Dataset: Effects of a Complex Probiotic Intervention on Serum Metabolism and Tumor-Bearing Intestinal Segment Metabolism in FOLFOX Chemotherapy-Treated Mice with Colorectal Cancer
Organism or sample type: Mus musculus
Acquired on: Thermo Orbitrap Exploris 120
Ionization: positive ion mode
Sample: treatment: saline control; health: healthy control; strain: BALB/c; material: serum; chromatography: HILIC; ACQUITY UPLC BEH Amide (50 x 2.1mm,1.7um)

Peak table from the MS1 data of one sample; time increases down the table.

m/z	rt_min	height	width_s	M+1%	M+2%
823.665	1.60	1.2e5	6	-	-
1195.589	1.60	1.2e5	11	-	-
928.076	1.60	9.6e4	7	-	-
438.378	1.60	9.5e4	4	-	-
821.652	1.61	2.4e5	11	-	-
88.964	1.61	2.2e5	9	-	-
386.326	1.61	1.7e5	7	-	-
719.606	1.61	1.4e5	5	-	-
396.311	1.62	1.1e6	9	31	-
364.551	1.62	1.2e5	5	-	-
553.557	1.62	1.1e5	5	-	-
1090.080	1.62	1.1e5	8	-	-
421.548	1.62	9.7e4	6	-	-
170.096	1.62	9.3e4	6	-	-
394.295	1.63	6.5e5	10	27	-
730.734	1.63	1.1e5	13	-	-
88.064	1.63	7.3e4	3	-	-
78.175	1.64	7.4e5	3	-	-
130.065	1.64	5.6e5	5	-	-
982.741	1.64	1.2e5	6	-	-
384.310	1.64	8.6e4	5	-	-
81.290	1.66	1.0e6	3	-	-
78.287	1.66	8.7e5	3	-	-
128.070	1.67	3.7e5	23	-	-
79.230	1.69	1.4e6	3	-	-
79.008	1.69	1.1e6	11	-	-
139.050	1.69	1.0e6	3	-	-
81.066	1.69	1.0e6	4	-	-
363.216	1.69	6.9e5	2	-	-
116.070	1.69	4.7e5	15	-	-
166.086	1.69	4.4e5	3	-	-
121.039	1.69	4.2e5	3	-	-
84.081	1.69	3.6e5	40	-	-
114.055	1.69	2.4e5	11	-	-
102.128	1.70	2.8e6	8	-	-
78.398	1.70	2.6e6	3	-	-
81.401	1.70	2.6e6	2	-	-
159.076	1.70	2.0e6	5	-	-
771.638	1.70	1.8e6	3	38	-
797.653	1.70	1.6e6	11	51	-
733.993	1.70	1.5e6	3	-	-
735.994	1.70	1.3e6	3	-	-
782.621	1.70	1.1e6	3	-	-
112.050	1.70	8.5e5	4	-	-
737.990	1.70	6.7e5	3	-	-
902.572	1.70	6.7e5	4	-	-
87.295	1.70	5.4e5	11	-	-
730.000	1.70	5.1e5	3	-	-
358.979	1.70	4.8e5	2	-	-
739.989	1.70	3.8e5	3	-	-
120.065	1.70	3.1e5	4	-	-
87.407	1.70	2.7e5	11	-	-
812.628	1.70	2.6e5	3	-	-
87.071	1.70	2.3e5	8	-	-
87.519	1.70	2.0e5	8	-	-
773.652	1.71	2.3e6	4	49	-
76.618	1.71	2.1e6	3	-	-
580.432	1.71	1.9e6	4	-	-
536.407	1.71	1.4e6	4	30	-
81.177	1.71	1.3e6	4	-	-
118.032	1.71	1.2e6	12	-	-
810.602	1.71	1.2e6	9	-	-
851.638	1.71	1.0e6	3	-	-
739.575	1.71	1.0e6	4	38	-
836.672	1.71	9.3e5	3	-	-
803.662	1.71	9.2e5	4	-	-
358.295	1.71	7.8e5	5	-	-
779.603	1.71	7.3e5	3	-	-
769.615	1.71	6.5e5	4	-	-
171.092	1.71	5.8e5	4	-	-
84.181	1.71	5.6e5	3	-	-
84.405	1.71	4.1e5	3	-	-
436.354	1.71	4.0e5	3	-	-
392.279	1.71	4.0e5	7	-	-
242.113	1.71	3.6e5	5	-	-
526.430	1.71	3.4e5	5	-	-
130.050	1.71	3.3e5	12	-	-
82.847	1.71	3.1e5	3	-	-
84.292	1.71	2.8e5	3	-	-
145.076	1.71	2.8e5	5	-	-
170.071	1.71	2.4e5	3	-	-
759.571	1.72	1.9e6	12	-	-
751.574	1.72	1.8e6	3	63	-
298.114	1.72	1.5e6	4	-	-
115.086	1.72	1.3e6	5	-	-
767.542	1.72	1.3e6	4	-	-
126.066	1.72	1.1e6	5	-	-
82.393	1.72	9.2e5	5	-	-
777.494	1.72	8.7e5	6	63	-
81.513	1.72	7.9e5	4	-	-
806.570	1.72	7.4e5	7	47	-
166.072	1.72	7.0e5	5	-	-
761.522	1.72	6.3e5	5	-	-
79.844	1.72	4.4e5	5	-	-
684.203	1.72	4.3e5	71	-	-
99.092	1.72	3.4e5	3	-	-
570.455	1.72	3.2e5	4	-	-
158.060	1.72	2.6e5	3	-	-
87.055	1.72	1.7e5	4	-	-
739.513	1.73	2.8e6	7	47	-
79.733	1.73	1.1e6	5	-	-
1084.823	1.73	7.6e5	5	137	-
736.566	1.73	6.1e5	4	60	-
713.556	1.73	6.0e5	6	-	-
1080.365	1.73	5.6e5	3	-	-
610.184	1.73	5.0e5	70	-	-
80.729	1.73	4.7e5	5	-	-
82.504	1.73	4.1e5	5	-	-
687.542	1.74	1.1e6	7	49	-
699.541	1.74	6.5e5	7	-	-
781.550	1.74	6.5e5	6	-	-
1076.335	1.74	5.2e5	4	187	-
566.419	1.74	3.7e5	3	-	-
176.146	1.74	3.5e5	6	-	-
102.091	1.74	2.6e5	7	-	-
722.545	1.75	2.7e6	5	83	-
1065.850	1.75	1.5e6	4	126	-
714.563	1.75	1.5e6	5	-	-
371.264	1.75	1.4e6	7	38	-
744.534	1.75	1.2e6	6	-	-
80.618	1.75	1.1e6	7	-	-
1073.834	1.75	8.7e5	4	120	-
176.018	1.75	7.5e5	5	-	-
811.605	1.75	5.7e5	7	-	-
356.279	1.75	5.3e5	6	-	-
410.290	1.75	4.9e5	6	-	-
761.626	1.75	4.1e5	3	-	-
99.055	1.75	3.9e5	8	-	-
611.183	1.75	3.2e5	9	-	-
614.481	1.75	3.1e5	7	-	-
84.286	1.75	2.0e5	6	-	-
302.214	1.76	1.8e6	6	22	-
174.102	1.76	1.6e6	5	-	-
572.372	1.76	1.6e6	7	38	-
182.048	1.76	1.3e6	3	-	-
78.510	1.76	1.0e6	6	-	-
173.071	1.76	1.0e6	13	-	-
155.174	1.76	1.0e6	3	-	-
175.896	1.76	7.7e5	7	-	-
636.496	1.76	7.1e5	6	-	-
1074.837	1.76	6.0e5	3	-	-
801.539	1.76	5.3e5	6	-	-
175.890	1.76	4.0e5	5	-	-
162.066	1.76	2.8e5	11	-	-
508.376	1.77	2.7e6	7	37	-
76.729	1.77	2.6e6	6	-	-
544.296	1.77	8.7e5	5	-	-
391.777	1.77	6.2e5	6	-	-
642.931	1.77	5.2e5	4	-	-
174.128	1.77	3.5e5	7	-	-
711.541	1.79	2.4e6	7	43	-
571.354	1.79	2.0e6	7	-	-
622.479	1.79	9.4e5	5	43	-
632.946	1.79	9.3e5	3	-	-
1135.668	1.79	7.9e5	5	71	-
590.381	1.79	6.0e5	5	-	-
76.841	1.79	5.2e5	6	-	-
226.159	1.79	4.5e5	76	-	-
476.306	1.79	4.2e5	11	-	-
90.055	1.79	4.1e5	7	-	-
100.039	1.79	3.6e5	15	-	-
590.321	1.80	3.0e6	6	35	-
506.361	1.80	2.6e6	5	27	-
606.295	1.80	2.5e6	6	-	-
727.515	1.80	1.7e6	7	33	-
75.061	1.80	1.4e6	6	-	-
713.497	1.80	6.0e5	4	-	-
75.172	1.80	5.5e5	5	-	-
504.345	1.80	5.2e5	4	-	-
1151.799	1.80	4.5e5	3	-	-
140.118	1.80	4.0e5	9	-	-
97.076	1.80	3.9e5	13	-	-
122.071	1.80	3.8e5	9	-	-
85.076	1.80	3.7e5	13	-	-
172.087	1.80	3.0e5	9	-	-
536.371	1.81	1.2e6	5	39	-
1131.826	1.81	9.5e5	4	53	-
634.480	1.81	8.3e5	5	-	-
697.523	1.81	8.0e5	5	-	-
526.330	1.81	7.3e5	5	-	-
630.445	1.81	7.1e5	3	-	-
118.634	1.81	5.8e5	4	-	-
118.746	1.81	4.0e5	3	-	-
366.263	1.81	3.3e5	5	-	-
136.086	1.81	2.6e5	3	-	-
494.361	1.82	1.8e6	5	30	-
342.264	1.82	1.6e6	5	21	-
673.526	1.82	1.4e6	5	36	-
525.426	1.82	1.1e6	4	-	-
116.415	1.82	7.7e5	3	-	-
1129.810	1.82	6.7e5	3	58	-
283.173	1.82	4.7e5	8	-	-
131.094	1.82	4.7e5	3	-	-
1056.701	1.82	4.6e5	3	-	-
116.527	1.82	4.3e5	4	-	-
158.060	1.82	3.7e5	5	-	-
102.128	1.83	2.9e6	6	-	-
829.677	1.83	2.4e6	7	47	-
831.693	1.83	2.2e6	6	56	17
661.527	1.83	1.1e6	6	56	-
1003.709	1.83	1.1e6	4	51	-
604.431	1.83	9.6e5	5	-	-
827.663	1.83	8.9e5	7	47	-
1103.795	1.83	8.4e5	3	63	-
532.337	1.83	7.5e5	5	-	-
219.076	1.83	6.7e5	8	-	-
592.435	1.83	5.6e5	5	-	-
116.191	1.83	5.2e5	3	-	-
646.420	1.83	4.3e5	3	-	-
817.678	1.83	3.7e5	3	-	-
218.092	1.83	3.4e5	11	-	-
174.149	1.83	3.3e5	3	-	-
130.587	1.83	3.3e5	3	-	-
185.073	1.83	3.2e5	5	-	-
1031.699	1.84	1.6e6	3	-	-
115.967	1.84	1.5e6	3	23	-
999.679	1.84	1.1e6	3	60	-
1052.674	1.84	1.0e6	4	-	-
125.071	1.84	8.0e5	11	-	-
578.392	1.84	7.7e5	4	-	-
1001.691	1.84	7.0e5	3	-	-
602.415	1.84	5.7e5	3	-	-
1081.656	1.84	5.5e5	3	-	-
274.274	1.84	3.9e5	12	-	-
130.159	1.84	3.0e5	10	-	-
1029.686	1.85	2.6e6	4	56	-
975.678	1.85	1.3e6	3	-	-
600.399	1.85	1.2e6	5	-	-
1099.765	1.85	9.8e5	3	-	-
1027.663	1.85	9.7e5	3	-	-
961.660	1.85	9.2e5	5	-	-
618.308	1.85	6.7e5	4	-	-
115.743	1.85	6.2e5	5	-	-
1101.778	1.85	6.1e5	3	-	-
548.310	1.85	5.7e5	4	-	-
1037.656	1.86	2.4e6	4	71	-
140.002	1.86	2.2e6	10	-	-
566.416	1.86	2.1e6	5	33	-
455.187	1.86	2.1e6	3	-	-
112.964	1.86	1.9e6	3	-	-
181.028	1.86	1.5e6	11	-	-
1021.629	1.86	1.5e6	3	66	-
502.326	1.86	1.4e6	5	-	-
521.291	1.86	1.4e6	4	-	-
228.098	1.86	1.3e6	3	-	-
199.001	1.86	1.1e6	11	-	-
184.077	1.86	1.0e6	6	-	-
594.486	1.86	1.0e6	3	-	-
598.387	1.86	9.4e5	3	-	-
130.086	1.86	8.5e5	9	-	-
124.086	1.86	7.0e5	4	-	-
799.481	1.86	6.7e5	3	-	-
985.659	1.86	6.0e5	3	-	-
127.031	1.86	4.5e5	3	-	-
790.995	1.86	3.6e5	3	-	-
570.459	1.86	3.4e5	5	-	-
478.328	1.87	2.9e6	4	-	-
110.186	1.87	2.5e6	3	-	-
464.312	1.87	2.4e6	5	-	-
1013.653	1.87	2.2e6	3	84	-
997.624	1.87	1.3e6	3	69	-
745.586	1.87	1.2e6	4	37	-
1050.661	1.87	1.2e6	5	85	-
110.298	1.87	1.2e6	3	-	-
158.012	1.87	9.2e5	18	-	-
165.051	1.87	9.0e5	11	-	-
1045.633	1.87	7.2e5	3	-	-
200.996	1.87	5.8e5	8	-	-
1071.655	1.87	4.0e5	3	-	-
142.035	1.87	3.7e5	8	-	-
124.337	1.87	2.2e5	3	-	-
118.186	1.88	2.3e6	3	-	-
1057.719	1.88	2.0e6	4	66	-
497.295	1.88	2.0e6	3	-	-
115.520	1.88	1.9e6	5	-	-
592.471	1.88	1.7e6	3	-	-
795.428	1.88	1.7e6	3	-	-
1061.656	1.88	1.6e6	5	-	-
574.385	1.88	1.4e6	4	-	-
1117.717	1.88	1.3e6	3	-	-
1119.732	1.88	1.2e6	3	-	-
118.298	1.88	1.2e6	5	-	-
115.631	1.88	1.1e6	5	-	-
596.371	1.88	1.1e6	3	-	-
551.314	1.88	8.9e5	3	-	-
747.600	1.88	8.8e5	5	-	-
576.399	1.88	5.8e5	3	-	-
1049.664	1.88	5.6e5	5	-	-
142.086	1.88	4.7e5	3	-	-
810.977	1.88	4.3e5	4	-	-
1105.719	1.90	2.0e6	3	83	-
751.464	1.90	1.9e6	3	45	-
771.427	1.90	1.9e6	2	-	-
480.307	1.90	1.6e6	3	-	-
1025.653	1.90	1.2e6	5	-	-
560.370	1.90	1.2e6	3	-	-
274.183	1.90	9.5e5	4	-	-
113.412	1.90	9.3e5	2	-	-
120.853	1.90	9.3e5	5	-	-
120.964	1.90	5.9e5	4	-	-
114.091	1.90	4.8e5	14	-	-
1075.763	1.91	2.4e6	5	-	-
962.662	1.91	6.2e5	4	-	-
928.589	1.92	2.8e6	3	-	-
705.553	1.92	2.5e6	4	-	-
118.746	1.92	2.4e6	3	-	-
1059.733	1.92	2.3e6	3	-	-
717.552	1.92	2.1e6	4	55	-
564.440	1.92	1.5e6	3	-	-
590.383	1.92	1.3e6	3	-	-
316.248	1.92	1.3e6	3	-	-
116.638	1.92	9.2e5	3	-	-
1077.689	1.92	7.0e5	7	-	-
118.857	1.92	6.2e5	3	-	-
118.410	1.93	9.9e5	3	-	-
131.218	1.93	6.8e5	3	-	-
1053.688	1.94	2.7e6	3	41	51
100.622	1.94	2.1e6	3	-	-
104.107	1.94	2.1e6	6	-	-
131.094	1.94	1.6e6	4	-	-
314.232	1.94	1.6e6	3	-	-
468.309	1.94	1.3e6	3	-	-
130.587	1.95	1.1e6	3	-	-
115.631	1.96	2.0e6	3	-	-
113.412	1.96	2.0e6	3	-	-
113.076	1.97	2.1e6	5	-	-
130.086	1.97	1.4e6	3	-	-
618.308	1.97	8.1e5	3	-	-
601.515	1.98	2.8e6	4	-	-
124.086	1.98	2.2e6	4	-	-
127.031	1.98	1.8e6	4	-	-
1053.626	1.98	1.2e6	4	-	-
71.073	1.98	7.1e5	4	-	-
124.336	1.98	7.0e5	4	-	-
110.409	1.99	3.0e6	3	-	-
496.632	1.99	2.1e6	3	-	-
774.980	1.99	1.5e6	2	-	-
124.210	1.99	1.2e6	3	-	-
507.325	1.99	1.2e6	3	-	-
1002.655	2.01	2.9e6	3	-	-
1001.653	2.01	2.7e6	3	-	-
554.390	2.01	2.3e6	4	48	-
1029.628	2.01	2.1e6	3	60	-
594.306	2.01	1.9e6	3	-	-
515.313	2.01	1.9e6	3	55	-
506.323	2.01	9.6e5	3	-	-
963.636	2.02	2.7e6	2	-	-
504.306	2.02	2.7e6	4	25	-
440.336	2.02	1.3e6	3	-	-
888.566	2.02	5.2e5	3	-	-
949.624	2.03	2.6e6	3	47	-
492.308	2.03	2.2e6	3	-	-
516.305	2.03	1.3e6	3	-	-
995.606	2.03	1.3e6	2	-	-
582.320	2.03	1.0e6	3	-	-
971.607	2.03	8.7e5	3	-	-
814.686	2.03	6.1e5	4	-	-
199.001	2.03	2.9e5	3	-	-
416.337	2.04	2.3e6	3	-	-
414.322	2.04	2.2e6	3	26	-
758.569	2.04	1.9e6	7	48	-
138.055	2.04	1.9e6	3	-	-
516.249	2.04	1.9e6	3	-	-
490.290	2.04	1.7e6	3	21	-
562.326	2.04	1.4e6	3	28	-
574.316	2.04	1.1e6	3	-	-
704.577	2.04	8.7e5	5	27	-
672.408	2.04	7.1e5	6	26	-
171.149	2.04	6.1e5	35	-	-
313.273	2.04	6.0e5	3	-	-
812.542	2.04	5.5e5	4	-	-
370.259	2.04	5.3e5	3	-	-
810.600	2.04	5.3e5	5	45	-
88.076	2.04	4.7e5	30	-	-
99.055	2.04	3.0e5	22	-	-
582.293	2.04	3.0e5	3	-	-
570.349	2.04	2.8e5	3	-	-
522.258	2.04	2.5e5	3	-	-
684.204	2.04	2.2e5	10	-	-
137.046	2.04	2.0e5	3	-	-
584.371	2.05	2.2e6	3	35	17
540.366	2.05	2.1e6	3	29	-
558.319	2.05	2.0e6	3	30	-
492.249	2.05	1.8e6	3	-	-
786.600	2.05	1.4e6	6	42	23
506.264	2.05	1.3e6	3	-	-
466.328	2.05	1.2e6	3	25	-
170.117	2.05	1.2e6	3	-	-
436.282	2.05	8.6e5	3	-	-
782.569	2.05	8.0e5	5	38	-
760.582	2.05	7.1e5	7	-	-
514.230	2.05	5.4e5	2	-	-
508.412	2.05	5.2e5	3	-	-
490.326	2.05	4.8e5	3	-	-
498.257	2.05	4.3e5	3	-	-
784.583	2.05	4.2e5	4	-	-
925.518	2.05	4.2e5	4	51	-
188.128	2.05	4.0e5	3	-	-
219.076	2.05	3.9e5	7	-	-
149.023	2.05	3.8e5	76	-	-
